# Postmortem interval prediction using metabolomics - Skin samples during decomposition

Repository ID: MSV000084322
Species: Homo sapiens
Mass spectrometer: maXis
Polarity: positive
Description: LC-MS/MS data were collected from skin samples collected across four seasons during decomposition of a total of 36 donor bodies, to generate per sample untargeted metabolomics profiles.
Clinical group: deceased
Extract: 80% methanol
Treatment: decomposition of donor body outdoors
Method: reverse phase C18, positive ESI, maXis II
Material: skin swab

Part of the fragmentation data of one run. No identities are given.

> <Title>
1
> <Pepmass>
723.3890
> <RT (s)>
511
89.0594, 54
127.0820, 42
165.0927, 46
167.0840, 39
167.1039, 53
167.1431, 49
231.0861, 44
246.9734, 57
261.0789, 59
263.0784, 43
291.0676, 41
293.2183, 48
303.1027, 44
315.2185, 53
350.2617, 45
367.1003, 40
370.2043, 40
397.2940, 43
423.2062, 44
457.0800, 44
465.1628, 42
489.3369, 40
499.1142, 40
510.2137, 40
515.3436, 39
521.2518, 40
550.3252, 39
580.4525, 52
593.2597, 56
611.2047, 45
621.4213, 42
667.3439, 45
719.5602, 57
721.4821, 81
721.5178, 100
721.5598, 40
$$$$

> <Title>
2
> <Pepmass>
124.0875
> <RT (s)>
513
123.0908, 20
123.9709, 6
124.0337, 8
124.0851, 100
$$$$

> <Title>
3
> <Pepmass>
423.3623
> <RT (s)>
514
95.0168, 22
109.0800, 14
109.0985, 27
137.1313, 23
155.0841, 18
159.1148, 27
159.8391, 16
180.9921, 28
189.1700, 29
198.9641, 17
199.0007, 27
205.1606, 19
205.1972, 15
219.1694, 22
223.1623, 24
235.1949, 18
237.0407, 20
239.2411, 18
243.2052, 31
255.1742, 22
259.2444, 24
271.1913, 16
291.1670, 23
303.2870, 21
345.2692, 23
355.3055, 19
368.0859, 15
368.2024, 21
386.2675, 21
404.2740, 23
404.7385, 16
407.2956, 16
407.3411, 28
421.1569, 15
421.3541, 39
423.3678, 100
$$$$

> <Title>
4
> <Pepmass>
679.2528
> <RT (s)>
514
165.0731, 10
173.1169, 12
177.1784, 12
184.0914, 12
191.0870, 9
221.1367, 9
233.1483, 10
251.1755, 9
253.1484, 14
263.1622, 10
266.1176, 10
290.1899, 11
320.2792, 9
337.0311, 11
337.1043, 43
337.2140, 12
338.0608, 9
338.1044, 19
363.2240, 9
365.0226, 11
365.0691, 10
365.1400, 100
366.1374, 31
367.1620, 11
367.2138, 10
399.2903, 11
420.2338, 10
425.3809, 9
589.4149, 9
603.3081, 11
616.4291, 12
655.3179, 10
676.4202, 12
676.4607, 9
677.3843, 12
677.4630, 51
$$$$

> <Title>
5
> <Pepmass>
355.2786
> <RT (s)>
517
155.1165, 3
222.0548, 8
240.0609, 11
251.0837, 9
279.2305, 7
353.0780, 7
353.2625, 4
355.2771, 100
$$$$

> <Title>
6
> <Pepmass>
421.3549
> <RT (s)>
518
135.0884, 69
137.0632, 49
161.0963, 67
173.0409, 57
173.0996, 55
177.1717, 56
179.1114, 52
180.9508, 33
180.9806, 62
191.1803, 44
198.9905, 100
199.1413, 56
201.1348, 45
218.2067, 59
221.1635, 51
231.1418, 48
237.2164, 45
241.1825, 39
245.1862, 48
247.1593, 51
247.2283, 55
267.2505, 65
269.0270, 69
277.1456, 45
311.1226, 37
315.2517, 64
327.2711, 80
349.1637, 47
365.2720, 45
366.1390, 39
368.1600, 46
368.3537, 29
376.3796, 45
386.3293, 56
402.3595, 32
403.3555, 54
$$$$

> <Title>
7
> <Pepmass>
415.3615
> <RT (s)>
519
107.0763, 42
111.0898, 36
123.1099, 59
125.0644, 48
133.1042, 38
173.1281, 36
174.0927, 34
177.1314, 31
177.1633, 36
187.1509, 39
193.1894, 45
201.1634, 42
213.0975, 32
222.2325, 33
233.2293, 36
239.1813, 31
242.2067, 52
247.2311, 40
255.2175, 35
259.2315, 32
267.2172, 31
291.2517, 29
306.2953, 33
342.3340, 39
381.2970, 39
381.3398, 29
382.4209, 32
395.3678, 39
397.2953, 37
397.3439, 32
397.3718, 36
397.4023, 34
398.3102, 39
413.2644, 59
413.3163, 56
413.3708, 100
$$$$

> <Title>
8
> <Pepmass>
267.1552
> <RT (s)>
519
99.0420, 14
100.0805, 10
145.0975, 12
249.1469, 15
250.1476, 17
265.1717, 14
267.1532, 100
$$$$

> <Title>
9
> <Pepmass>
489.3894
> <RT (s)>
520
119.0923, 16
164.1443, 26
186.1305, 25
207.1015, 26
208.1323, 26
209.1311, 11
233.1501, 30
234.1503, 22
235.1309, 16
236.1165, 40
236.1569, 12
294.2141, 31
377.3295, 23
378.2066, 18
415.3054, 14
445.1156, 14
459.3060, 19
487.2909, 5
487.3645, 100
487.4327, 17
489.3882, 100
$$$$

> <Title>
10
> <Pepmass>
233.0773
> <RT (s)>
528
233.0765, 100
233.1327, 12
$$$$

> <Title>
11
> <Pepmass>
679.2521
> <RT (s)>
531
100.0457, 6
128.0631, 7
133.0836, 6
139.0738, 9
159.1232, 6
173.1370, 6
185.1124, 9
195.1213, 6
237.1410, 6
239.1019, 9
255.2422, 10
263.0986, 7
283.1726, 8
283.1960, 7
296.1143, 11
296.1924, 6
299.0706, 9
337.0908, 62
338.1062, 8
365.1285, 100
365.2072, 7
366.1489, 18
379.3362, 11
383.1432, 11
401.2896, 8
439.2135, 8
495.2677, 7
551.3254, 8
641.4995, 7
643.3964, 6
658.4694, 8
661.5367, 7
663.4044, 8
663.4317, 8
676.4505, 7
677.4524, 8
$$$$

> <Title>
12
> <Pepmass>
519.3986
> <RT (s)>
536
131.0889, 14
185.1534, 9
201.1248, 12
209.0867, 13
219.1390, 18
225.1233, 14
233.1133, 15
233.1622, 10
235.1244, 53
236.1155, 11
236.1404, 12
264.1081, 11
313.1675, 7
317.2272, 16
324.2801, 14
337.1087, 14
339.3395, 7
377.3249, 5
422.3747, 6
455.4249, 8
479.3347, 11
501.3622, 13
503.4211, 12
517.3782, 46
519.3975, 100
$$$$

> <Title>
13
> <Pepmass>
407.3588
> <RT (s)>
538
97.1024, 50
100.0072, 68
129.0806, 37
147.1059, 74
155.0313, 52
177.1572, 32
179.1728, 48
195.1057, 22
201.1530, 43
203.1463, 100
203.1822, 54
205.1859, 39
210.1242, 51
213.1579, 16
217.1672, 46
217.2062, 62
245.2029, 49
256.2060, 56
257.2393, 44
269.2253, 100
290.2917, 30
297.2660, 52
299.2845, 57
337.0438, 43
347.9450, 11
365.2516, 35
373.3176, 29
389.2787, 64
389.3542, 36
391.3457, 41
405.2644, 60
405.3053, 32
405.3535, 20
$$$$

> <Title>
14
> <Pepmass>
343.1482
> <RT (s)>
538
105.0312, 11
106.0312, 17
160.1014, 11
161.0937, 9
163.0312, 5
163.0749, 100
164.0814, 20
179.1249, 8
185.1141, 11
341.2158, 8
341.2555, 8
341.2839, 9
341.3079, 6
341.3347, 8
341.3652, 11
$$$$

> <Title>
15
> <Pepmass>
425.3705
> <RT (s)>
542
109.1023, 16
117.0876, 16
134.9775, 16
135.1073, 18
137.1353, 16
159.1086, 19
161.0617, 20
167.0716, 19
169.1516, 22
172.2139, 17
175.1256, 15
179.1818, 38
180.9846, 34
185.1378, 18
189.1734, 26
191.1764, 28
205.1958, 34
211.1240, 16
217.1863, 23
221.1806, 19
237.0586, 20
271.2478, 17
277.1048, 16
284.3387, 15
294.0054, 20
365.1352, 17
367.0539, 19
367.1913, 15
406.3528, 21
407.3167, 22
407.3462, 16
409.3451, 34
410.3190, 18
410.3512, 16
423.3528, 24
425.3745, 100
$$$$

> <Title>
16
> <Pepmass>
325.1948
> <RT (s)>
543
109.0642, 4
111.0827, 5
179.1228, 4
183.1200, 5
289.1180, 2
289.7477, 2
290.1161, 3
307.1841, 5
323.1917, 4
323.2768, 5
325.1985, 100
$$$$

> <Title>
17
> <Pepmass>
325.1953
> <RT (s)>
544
95.0798, 7
146.8644, 2
256.2442, 9
263.1124, 7
269.2600, 6
283.2584, 7
291.1610, 5
323.1719, 8
325.1989, 100
$$$$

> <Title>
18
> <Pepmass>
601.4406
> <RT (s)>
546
95.0461, 11
113.0555, 10
150.1442, 6
152.1060, 6
163.0880, 8
181.1322, 8
193.1252, 6
216.9870, 7
221.1855, 8
253.1304, 6
265.2522, 6
278.1172, 8
287.2147, 5
312.2755, 8
317.1657, 100
318.1772, 21
323.2825, 11
332.1793, 6
344.2098, 5
345.1895, 10
357.0866, 6
365.1330, 11
375.2221, 8
411.3791, 11
412.3620, 7
475.3599, 8
487.3676, 5
499.3524, 5
516.1979, 7
556.2758, 5
567.4247, 5
585.4738, 7
599.3403, 8
599.4581, 23
599.5377, 5
601.4384, 62
$$$$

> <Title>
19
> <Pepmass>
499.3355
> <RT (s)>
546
101.0647, 9
199.1240, 3
209.1493, 6
213.1507, 7
215.1049, 15
243.1100, 7
243.1376, 5
282.2828, 13
288.2254, 9
327.2873, 9
337.2802, 7
338.1015, 12
393.0022, 11
395.2930, 16
438.1487, 12
445.1129, 4
460.3430, 10
461.3663, 4
475.3994, 5
479.4861, 7
490.6685, 3
496.3340, 6
496.4212, 12
497.1780, 9
497.2691, 12
497.3774, 15
499.3376, 100
$$$$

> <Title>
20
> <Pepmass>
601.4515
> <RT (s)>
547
91.0574, 5
95.0827, 8
123.0176, 5
125.0743, 5
156.1507, 6
160.1183, 7
193.1204, 6
221.1427, 6
260.1751, 6
279.1995, 5
294.2053, 5
297.1924, 8
297.2471, 5
316.1578, 6
317.0623, 6
317.1696, 92
318.1082, 5
318.1740, 18
319.1654, 6
319.1941, 5
347.1944, 5
365.0509, 5
365.1350, 5
411.3411, 19
412.3502, 6
425.3839, 5
437.2110, 5
444.3589, 5
481.1523, 5
583.4005, 5
598.4059, 5
598.4921, 5
599.3882, 9
599.4272, 10
599.4565, 10
601.4443, 100
$$$$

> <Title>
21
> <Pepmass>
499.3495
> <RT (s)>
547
215.0559, 18
215.1056, 22
216.0957, 7
254.9540, 2
257.1970, 5
269.1624, 5
480.4435, 5
481.3265, 3
483.3573, 6
496.4188, 16
497.2480, 5
497.3904, 12
499.3487, 100
$$$$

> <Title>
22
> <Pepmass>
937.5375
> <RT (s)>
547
83.0635, 3
114.8541, 4
121.1044, 4
161.0393, 4
169.1245, 4
177.1077, 5
260.9869, 4
279.2044, 3
307.2390, 5
337.0702, 3
337.1043, 6
365.1894, 4
377.1115, 3
527.2975, 3
540.2420, 4
577.2391, 4
621.4500, 4
695.2975, 4
705.3393, 6
736.4566, 4
751.3350, 5
779.3995, 4
807.3879, 7
807.4603, 4
808.3859, 7
842.5064, 4
863.4679, 5
881.4728, 4
881.5154, 4
882.4036, 4
934.5838, 5
934.6920, 9
935.5311, 18
935.5959, 5
935.6846, 5
937.5509, 100
$$$$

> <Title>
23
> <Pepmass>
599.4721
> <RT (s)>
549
317.1723, 7
411.3575, 100
412.3654, 42
413.3674, 6
597.4763, 10
$$$$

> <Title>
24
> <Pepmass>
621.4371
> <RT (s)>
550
88.0386, 19
99.1206, 19
117.0881, 17
123.1221, 25
131.1111, 13
181.0876, 13
182.0552, 19
183.0992, 14
185.1215, 16
199.1782, 20
210.1041, 15
211.0929, 12
217.0537, 17
217.1086, 15
227.1977, 37
228.9478, 16
243.2013, 19
251.1808, 12
260.2321, 14
261.2342, 20
264.2404, 17
269.9450, 14
271.2144, 13
292.2628, 17
307.2266, 13
325.1936, 17
337.0995, 12
396.0412, 15
429.3561, 15
476.0087, 14
529.4109, 16
579.4410, 14
601.4152, 14
604.5238, 20
619.4371, 100
619.5262, 20
$$$$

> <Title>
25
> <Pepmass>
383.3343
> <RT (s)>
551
95.0728, 12
107.0473, 7
163.0726, 7
175.0747, 5
175.1144, 4
177.1584, 5
181.1618, 6
213.1501, 3
213.1682, 7
229.1655, 3
231.2067, 6
241.1508, 5
243.2141, 6
247.2092, 11
247.2431, 22
248.1816, 8
283.2415, 8
291.1984, 9
325.2166, 3
329.2295, 7
381.2011, 6
383.3294, 100
$$$$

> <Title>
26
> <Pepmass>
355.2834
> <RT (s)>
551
97.0900, 63
256.9916, 100
310.3205, 57
353.2467, 52
353.3229, 84
$$$$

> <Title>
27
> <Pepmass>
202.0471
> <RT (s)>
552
160.9519, 15
177.9484, 10
185.1253, 7
202.0464, 100
$$$$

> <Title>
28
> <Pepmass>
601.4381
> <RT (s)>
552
141.0904, 6
151.1121, 6
154.0925, 6
167.1088, 8
168.1089, 6
175.0950, 8
179.1031, 5
257.1836, 9
261.1125, 6
273.2426, 7
273.2704, 5
279.2010, 22
281.1944, 5
305.1763, 7
316.1640, 5
317.0950, 6
317.1686, 100
318.1784, 14
319.1841, 31
320.1894, 14
320.2607, 6
336.1759, 5
347.1160, 6
363.2691, 6
365.1007, 13
365.1370, 27
378.3051, 6
393.3557, 7
411.3572, 30
412.3170, 8
412.3774, 9
414.8846, 7
581.4738, 5
599.4131, 15
599.4647, 9
601.4413, 88
$$$$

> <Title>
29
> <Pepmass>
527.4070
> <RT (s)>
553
118.0885, 14
119.0843, 7
123.1238, 18
150.8372, 19
189.1304, 15
205.1854, 9
223.1739, 16
243.1289, 22
243.1790, 11
244.1177, 11
244.1403, 14
278.2519, 15
330.2534, 10
365.1130, 14
385.2878, 5
412.3226, 12
491.4200, 13
507.4464, 9
524.4507, 11
525.2637, 9
525.3311, 9
525.3942, 14
525.4340, 18
527.4074, 100
$$$$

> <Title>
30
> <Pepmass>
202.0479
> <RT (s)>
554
162.2034, 5
202.0455, 100
$$$$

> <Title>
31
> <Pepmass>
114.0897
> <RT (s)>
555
110.5162, 100
$$$$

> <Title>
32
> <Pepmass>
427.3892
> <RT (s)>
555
105.0716, 30
109.1059, 23
121.0965, 24
149.1275, 31
151.1282, 22
161.1325, 26
163.1118, 30
165.1642, 28
177.1636, 37
179.0561, 22
180.9886, 27
187.1509, 32
189.1495, 28
197.0797, 22
203.1769, 45
207.1680, 23
208.1479, 23
215.1642, 31
219.1501, 42
221.1473, 36
221.2303, 32
229.2005, 28
231.1831, 28
245.2188, 32
246.2162, 24
257.2178, 21
271.2214, 21
273.2186, 24
286.2595, 23
354.2921, 22
407.3871, 27
409.3184, 27
409.3650, 45
409.3984, 46
410.3929, 36
427.3842, 100
$$$$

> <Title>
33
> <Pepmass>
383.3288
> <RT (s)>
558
130.0466, 5
137.1391, 12
159.1107, 7
163.0736, 10
272.2440, 7
303.2687, 8
327.1532, 9
335.1772, 9
345.3033, 8
365.1924, 3
365.2491, 8
365.2892, 3
367.1659, 7
381.1281, 6
381.1961, 6
381.2563, 8
381.3341, 10
381.3611, 12
383.3280, 100
$$$$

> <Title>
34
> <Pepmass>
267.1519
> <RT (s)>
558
171.1082, 7
210.0906, 3
265.0447, 8
267.1555, 100
$$$$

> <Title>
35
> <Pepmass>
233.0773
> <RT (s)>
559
163.0963, 2
233.0780, 100
$$$$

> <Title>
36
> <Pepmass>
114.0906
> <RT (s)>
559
113.0722, 22
114.0728, 43
114.0897, 100
114.5709, 11
$$$$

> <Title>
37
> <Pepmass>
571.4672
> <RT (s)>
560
117.0901, 5
119.0780, 4
189.1197, 6
195.0857, 4
226.1747, 4
287.1605, 5
337.1071, 5
411.3620, 100
412.3290, 6
412.3636, 32
515.4013, 4
569.4107, 5
$$$$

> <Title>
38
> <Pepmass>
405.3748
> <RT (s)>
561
95.0856, 12
109.0723, 12
139.0782, 9
167.0733, 8
167.1117, 17
195.1458, 17
207.2172, 8
224.1549, 8
277.1406, 13
293.2090, 7
324.1610, 4
335.2818, 13
337.0651, 9
337.1019, 13
403.1888, 16
405.3770, 100
$$$$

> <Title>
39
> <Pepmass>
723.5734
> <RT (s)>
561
97.0670, 7
99.0429, 6
165.0840, 5
167.1078, 5
171.0963, 6
185.1133, 8
193.0856, 4
193.1408, 6
207.0793, 4
207.1313, 6
215.1945, 6
225.1430, 6
245.1897, 6
246.2223, 4
290.2443, 5
293.1827, 5
295.2148, 6
303.1848, 5
327.2422, 6
368.1429, 6
397.3511, 5
397.4077, 6
399.3140, 4
411.3743, 7
412.3660, 7
425.3268, 5
441.2065, 5
488.3828, 5
685.4391, 4
695.4049, 4
699.9724, 5
720.5381, 6
720.6347, 4
721.3380, 5
721.5538, 28
723.5663, 100
$$$$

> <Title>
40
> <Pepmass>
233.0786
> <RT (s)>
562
148.6710, 6
233.0788, 100
$$$$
